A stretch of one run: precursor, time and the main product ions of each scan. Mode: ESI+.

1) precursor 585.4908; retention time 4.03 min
m/z	Int.
81.068	165
95.084	111
109.099	134
119.086	104
121.100	111
133.105	112
135.118	75
145.103	70
147.119	88
181.123	71
403.363	105
417.369	90
567.469	107
585.491	999

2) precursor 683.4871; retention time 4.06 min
m/z	Int.
191.110	15
192.113	17
214.138	12
291.203	19
317.169	12
345.242	43
361.175	14
361.236	60
379.247	323
380.248	61
513.348	37
531.373	18
532.371	15
683.490	999

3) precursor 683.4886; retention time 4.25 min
m/z	Int.
129.959	17
135.082	15
189.012	15
251.175	14
291.193	21
343.223	20
345.238	45
361.240	75
379.243	21
407.106	18
513.352	106
514.366	38
595.427	27
683.490	999

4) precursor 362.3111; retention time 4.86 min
m/z	Int.
74.062	19
79.022	492
81.013	21
88.076	48
102.089	38
116.107	19
153.956	40
193.882	28
270.885	59
284.243	27
284.298	999
285.303	106
298.884	68
330.072	28

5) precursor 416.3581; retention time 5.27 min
m/z	Int.
79.020	999
81.072	115
97.063	71
97.103	95
111.080	63
135.117	108
142.127	72
149.134	105
167.133	77
303.311	106
321.323	80
338.343	828
339.338	106
393.018	68

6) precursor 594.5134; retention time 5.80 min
m/z	Int.
83.086	167
95.087	105
107.085	194
109.105	110
135.118	208
151.113	77
153.128	216
183.142	136
233.227	215
243.208	112
251.241	202
261.227	80
279.235	999
297.242	106

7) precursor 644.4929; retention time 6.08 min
m/z	Int.
132.093	27
144.066	36
145.103	33
157.060	27
280.297	50
282.317	402
283.322	37
298.310	207
322.315	31
498.438	96
499.445	27
514.438	28
560.443	53
644.497	999

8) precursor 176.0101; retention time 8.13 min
m/z	Int.
76.999	279
77.988	114
79.023	73
86.004	519
86.992	298
93.966	65
95.010	842
96.000	114
104.016	999
107.002	101
116.006	232
118.030	78
125.011	336
146.009	74

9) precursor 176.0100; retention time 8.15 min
m/z	Int.
77.000	79
86.006	354
86.994	88
95.010	999
95.054	48
95.999	146
104.015	368
116.008	254
118.000	91
125.013	268
136.952	45
136.997	55
146.010	233
156.985	55

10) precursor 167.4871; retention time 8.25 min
m/z	Int.
87.021	146
92.993	402
99.984	172
100.002	999
100.993	122
102.946	75
102.969	85
109.007	465
118.013	125
119.000	65
120.978	82
131.006	99
138.018	234
139.998	99

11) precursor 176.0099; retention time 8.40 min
m/z	Int.
76.999	93
86.005	370
86.993	274
87.994	191
95.009	999
96.003	225
104.013	979
107.001	72
116.006	562
118.994	103
125.013	66
127.010	137
146.005	309

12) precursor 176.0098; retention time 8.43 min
m/z	Int.
86.003	999
86.990	132
95.010	960
95.114	99
95.999	200
102.951	38
103.996	168
104.016	933
105.013	121
113.019	106
116.005	344
146.008	291

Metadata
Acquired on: Maxis II HD Bruker q-TOF
Preparation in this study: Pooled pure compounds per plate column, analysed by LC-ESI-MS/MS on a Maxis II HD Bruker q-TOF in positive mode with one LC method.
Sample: material: 3-hydroxy-2-phenylchromen-4-one; run type: standard
Dataset: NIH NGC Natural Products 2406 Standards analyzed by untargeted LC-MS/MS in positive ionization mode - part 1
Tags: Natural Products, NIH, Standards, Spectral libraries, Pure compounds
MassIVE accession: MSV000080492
